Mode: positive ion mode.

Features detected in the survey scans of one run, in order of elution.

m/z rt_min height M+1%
774.653 17.69 1.3e1 -
553.559 17.70 5.7e1 -
559.505 17.70 3.2e1 -
585.510 17.71 4.4e1 -
573.519 17.71 4.4e1 -
701.656 17.71 4.1e1 -
521.488 17.71 3.9e1 -
480.457 17.71 2.4e1 -
770.715 17.71 2.4e1 -
587.532 17.72 5.8e1 -
628.592 17.72 4.7e1 -
599.536 17.72 4.6e1 -
698.655 17.72 4.5e1 -
726.676 17.72 3.6e1 -
614.555 17.72 5.5e1 -
677.674 17.72 4.9e1 -
704.711 17.72 4.9e1 -
575.525 17.72 4.7e1 -
673.645 17.72 4.7e1 -
522.496 17.72 4.5e1 -
543.471 17.72 3.3e1 -
750.696 17.72 2.1e1 -
489.343 17.72 2.0e1 -
514.429 17.72 1.3e1 -
575.538 17.73 5.3e1 -
534.506 17.73 4.9e1 -
496.489 17.73 3.8e1 -
669.619 17.73 3.4e1 -
712.685 17.73 3.3e1 -
470.471 17.73 2.3e1 -
136.023 17.73 1.8e1 -
539.524 17.74 4.6e1 -
655.591 17.74 3.9e1 -
406.333 17.74 3.6e1 -
744.753 17.74 3.3e1 -
499.397 17.74 1.8e1 -
547.504 17.75 5.4e1 -
586.541 17.75 5.0e1 -
555.567 17.75 3.6e1 -
520.495 17.75 3.5e1 -
507.468 17.75 3.4e1 -
750.529 17.75 3.3e1 -
571.495 17.75 3.1e1 -
653.578 17.75 3.0e1 -
518.470 17.75 2.9e1 -
724.682 17.75 2.6e1 -
763.529 17.75 2.3e1 -
362.928 17.75 1.8e1 -
688.671 17.76 5.9e1 -
738.686 17.76 3.5e1 -
519.468 17.76 3.3e1 -
703.676 17.76 3.2e1 -
313.243 17.76 2.4e1 -
135.005 17.76 1.3e1 -
537.521 17.77 5.0e1 -
561.512 17.77 4.6e1 -
535.495 17.77 4.6e1 -
265.966 17.77 4.3e1 -
523.500 17.77 3.9e1 -
559.496 17.77 3.8e1 -
557.477 17.77 3.0e1 -
479.433 17.77 2.0e1 -
526.533 17.77 5.5e1 -
549.520 17.77 4.9e1 -
508.495 17.77 3.9e1 -
217.110 17.77 3.0e1 -
399.315 17.77 2.6e1 -
506.480 17.77 2.6e1 -
528.429 17.77 2.5e1 -
505.459 17.77 2.5e1 -
341.272 17.77 1.9e1 -
380.343 17.77 1.4e1 -
629.579 17.78 5.4e1 -
545.482 17.78 4.4e1 -
558.502 17.78 3.4e1 -
544.487 17.78 2.7e1 -
391.288 17.78 2.5e1 -
573.509 17.79 5.2e1 -
673.632 17.79 4.3e1 -
547.491 17.79 4.2e1 -
675.659 17.80 4.5e1 -
683.646 17.80 2.4e1 -
566.729 17.81 3.2e1 -
103.509 17.82 5.5e1 -
422.802 17.83 5.4e1 -
249.880 17.83 4.3e1 -
178.996 17.83 3.4e1 -
108.964 17.83 3.4e1 -
124.964 17.83 2.7e1 -
374.801 17.83 2.5e1 -
137.972 17.83 5.8e1 -
187.959 17.83 2.9e1 -
262.868 17.84 5.2e1 -
126.967 17.84 3.6e1 -
475.728 17.84 3.5e1 -
139.470 17.84 1.8e1 -
169.978 17.86 5.7e1 -
214.899 17.87 2.5e1 -
341.814 17.88 5.6e1 -
370.835 17.88 4.8e1 -
217.868 17.88 2.7e1 -
255.923 17.88 2.6e1 -
211.904 17.88 1.1e1 -
102.094 17.88 1.0e1 -
174.959 17.89 5.1e1 -
313.818 17.89 5.1e1 -
429.739 17.89 1.7e1 -
560.691 17.89 1.1e1 -
274.863 17.90 5.9e1 -
293.861 17.90 4.2e1 -
124.959 17.90 2.2e1 -
160.953 17.90 1.5e1 -
434.719 17.91 3.4e1 -
240.895 17.91 1.6e1 -
248.864 17.91 1.2e1 -
113.015 17.91 1.1e1 -
420.797 17.92 4.6e1 -
199.987 17.92 4.1e1 -
137.983 17.92 3.3e1 -
157.999 17.92 2.9e1 -
225.898 17.92 1.1e1 -
185.990 17.93 2.6e1 -
230.887 17.93 1.8e1 -
140.998 17.93 1.7e1 -
110.521 17.94 3.7e1 -
109.023 17.94 2.3e1 -
183.994 17.94 2.2e1 -
449.802 17.94 1.8e1 -
291.867 17.94 1.6e1 -
126.964 17.94 3.1e1 -
204.971 17.94 1.2e1 -
185.928 17.94 1.2e1 -
138.982 17.95 2.7e1 -
127.969 17.95 2.3e1 -
129.956 17.95 2.3e1 -
321.896 17.95 1.2e1 -
512.827 17.96 4.4e1 -
163.990 17.96 2.1e1 -
125.965 17.96 1.7e1 -
295.892 17.96 1.1e1 -
174.954 17.96 9.1e0 -
494.818 17.97 2.8e1 -
301.899 17.97 2.6e1 -
223.997 17.97 1.9e1 -
136.461 17.97 1.7e1 -
100.015 17.98 9.1e0 -
156.971 17.99 5.0e1 -
262.858 17.99 3.0e1 -
131.972 17.99 2.6e1 -
525.729 17.99 1.9e1 -
143.963 17.99 3.9e1 -
127.460 17.99 1.4e1 -
125.474 17.99 1.3e1 -
455.769 17.99 1.3e1 -
304.894 18.00 5.1e1 -
410.801 18.00 1.6e1 -
153.002 18.01 2.5e1 -
260.880 18.02 3.3e1 -
509.717 18.02 1.8e1 -
173.008 18.02 7.9e0 -
201.007 18.03 5.5e1 -
156.973 18.03 4.8e1 -
597.652 18.03 2.0e1 -
125.467 18.03 8.4e0 -
145.933 18.04 4.0e1 -
288.894 18.04 2.2e1 -
451.791 18.04 2.0e1 -
136.463 18.04 1.8e1 -
112.018 18.05 2.7e1 -
285.893 18.05 1.7e1 -
111.520 18.05 1.1e1 -
122.967 18.05 1.1e1 -
265.869 18.05 1.0e1 -
143.959 18.05 3.6e1 -
146.977 18.05 2.0e1 -
334.792 18.05 1.7e1 -
127.455 18.05 1.6e1 -
153.001 18.06 1.5e1 -
108.970 18.06 9.1e0 -
109.021 18.06 9.1e0 -
413.799 18.06 9.1e0 -
263.873 18.07 4.4e1 -
270.897 18.07 1.3e1 -
186.422 18.07 9.1e0 -
481.727 18.08 1.7e1 -
138.974 18.08 1.0e1 -
480.716 18.09 2.7e1 -
230.892 18.09 2.0e1 -
137.995 18.09 1.3e1 -
236.941 18.10 9.1e0 -
303.889 18.10 4.6e1 -
102.090 18.10 1.0e1 -
141.000 18.11 2.0e1 -
108.961 18.11 1.1e1 -
117.935 18.12 2.0e1 -
218.867 18.12 1.4e1 -
124.958 18.12 9.1e0 -
361.808 18.13 1.7e1 -
244.876 18.14 3.3e1 -
110.524 18.14 1.7e1 -
158.004 18.15 1.1e1 -
480.719 18.16 2.4e1 -
112.965 18.16 4.2e1 -
318.796 18.16 3.4e1 -
494.850 18.16 1.7e1 -
153.944 18.16 7.1e0 -
184.983 18.17 2.3e1 -
288.893 18.17 1.6e1 -
435.731 18.17 1.0e1 -
103.964 18.17 9.1e0 -
125.967 18.18 1.4e1 -
294.864 18.18 9.5e0 -
100.013 18.18 8.8e0 -
131.931 18.19 1.2e1 -
185.987 18.20 1.8e1 -
235.876 18.20 1.3e1 -
100.936 18.20 8.1e0 -
144.987 18.21 1.7e1 -
183.989 18.21 1.7e1 -
435.731 18.22 1.0e1 -
148.970 18.22 9.1e0 -
363.801 18.23 5.7e1 -
259.892 18.23 2.9e1 -
244.871 18.24 2.6e1 -
100.510 18.25 1.6e1 -
263.868 18.26 4.3e1 -
305.904 18.26 1.9e1 -
285.901 18.27 1.4e1 -
146.935 18.27 1.1e1 -
107.956 18.27 8.1e0 -
139.964 18.27 5.5e1 -
110.975 18.27 8.1e0 -
112.955 18.28 1.7e1 -
156.973 18.28 1.7e1 -
100.016 18.29 7.8e0 -
117.936 18.30 3.2e1 -
256.891 18.30 2.1e1 -
140.957 18.31 2.1e1 -
263.871 18.32 3.4e1 -
406.810 18.32 7.5e0 -
156.000 18.34 8.5e0 -
115.968 18.35 2.5e1 -
217.865 18.36 1.3e1 -
318.792 18.36 1.0e1 -
288.896 18.37 8.1e0 -
111.020 18.38 1.5e1 -
143.967 18.38 3.9e1 -
304.899 18.38 1.7e1 -
305.910 18.38 9.1e0 -
303.890 18.39 1.8e1 -
201.007 18.39 9.8e0 -
149.955 18.40 9.1e0 -
171.992 18.40 9.0e0 -
102.091 18.41 1.4e1 -
140.999 18.41 1.1e1 -
140.961 18.41 8.1e0 -
112.961 18.42 2.3e1 -
131.930 18.43 9.9e0 -
117.937 18.44 3.3e1 -
363.803 18.44 1.9e1 -
125.969 18.44 8.1e0 -
235.868 18.45 1.1e1 -
258.888 18.46 5.4e1 -
100.934 18.48 2.4e1 -
101.970 18.49 8.1e0 -
117.941 18.49 3.4e1 -
140.966 18.49 1.2e1 -
305.896 18.50 1.2e1 -
145.930 18.51 3.6e1 -
263.870 18.51 2.9e1 -
110.015 18.51 7.1e0 -
114.970 18.52 2.3e1 -
453.791 18.54 1.4e1 -
291.870 18.54 1.1e1 -
163.946 18.55 1.7e1 -
111.025 18.56 8.1e0 -
117.938 18.58 4.9e1 -
102.094 18.58 1.2e1 -
142.967 18.59 3.8e1 -
195.923 18.60 1.0e1 -
145.934 18.60 4.7e1 -
263.872 18.60 3.0e1 -
135.951 18.60 2.9e1 -
186.963 18.63 3.0e1 -
135.947 18.64 3.7e1 -
182.976 18.64 2.8e1 -
102.090 18.64 1.4e1 -
140.996 18.64 1.0e1 -
193.921 18.64 7.4e0 -
408.798 18.65 2.5e1 -
107.953 18.65 2.2e1 -
111.032 18.65 8.5e0 -
101.964 18.66 9.5e0 -
111.971 18.68 1.1e1 -
114.972 18.69 2.0e1 -
154.965 18.70 1.4e1 -
101.968 18.71 8.3e0 -
115.965 18.71 9.5e0 -
276.897 18.72 1.1e1 -
145.930 18.73 4.2e1 -
363.795 18.73 7.8e0 -
135.950 18.75 3.8e1 -
146.941 18.75 3.0e1 -
100.938 18.75 2.8e1 -
453.792 18.75 1.0e1 -
100.935 18.76 2.6e1 -
217.870 18.76 1.0e1 -
128.953 18.76 3.6e1 -
163.940 18.77 1.8e1 -
262.859 18.78 1.1e1 -
135.944 18.81 3.8e1 -
107.957 18.81 2.1e1 -
139.022 18.81 7.1e0 -
102.090 18.82 1.4e1 -
195.921 18.82 9.1e0 -
116.950 18.83 1.0e1 -
143.960 18.84 4.0e1 -
142.964 18.84 3.0e1 -
408.785 18.85 1.8e1 -
235.877 18.86 1.6e1 -
139.966 18.87 3.1e1 -
143.961 18.88 4.3e1 -
102.094 18.88 2.0e1 -
408.792 18.89 1.5e1 -
117.938 18.90 5.2e1 -
112.962 18.90 7.4e0 -
145.935 18.91 5.3e1 -
512.822 18.91 7.7e0 -
100.936 18.93 2.3e1 -
116.955 18.93 1.0e1 -
163.942 18.95 2.0e1 -
107.950 18.95 1.8e1 -
258.889 18.96 2.6e1 -
163.946 18.96 1.5e1 -
114.969 18.97 1.3e1 -
155.004 18.97 1.0e1 -
159.970 18.98 1.5e1 -
184.986 18.98 7.2e0 -
107.955 18.99 1.9e1 -
193.928 18.99 8.1e0 -
195.914 19.01 1.1e1 -
154.958 19.04 8.9e0 -
142.966 19.06 2.3e1 -
101.965 19.06 8.1e0 -
128.955 19.07 3.4e1 -
116.953 19.07 1.2e1 -
135.951 19.10 4.6e1 -
143.961 19.11 3.4e1 -
262.869 19.11 1.2e1 -
100.935 19.13 1.7e1 -
114.964 19.13 1.0e1 -
163.943 19.14 1.6e1 -
107.953 19.15 2.1e1 -
114.978 19.16 9.1e0 -
146.940 19.18 2.0e1 -
139.964 19.19 1.6e1 -
145.933 19.20 5.1e1 -
246.864 19.20 1.7e1 -
160.995 19.21 8.1e0 -
163.942 19.25 1.8e1 -
114.960 19.26 1.0e1 -
408.790 19.27 1.0e1 -
156.974 19.27 9.1e0 -
146.941 19.28 2.1e1 -
142.959 19.29 1.4e1 -
146.945 19.30 2.3e1 -
101.966 19.31 8.1e0 -
155.006 19.31 9.1e0 -
102.092 19.32 1.7e1 -
235.871 19.33 1.0e1 -
158.964 19.36 5.4e1 -
107.956 19.36 2.2e1 -
100.933 19.36 1.6e1 -
263.870 19.37 1.5e1 -
246.863 19.37 1.1e1 -
195.916 19.38 1.2e1 -
116.953 19.39 8.1e0 -
137.960 19.39 7.1e0 -
111.032 19.43 8.1e0 -
100.938 19.45 1.8e1 -
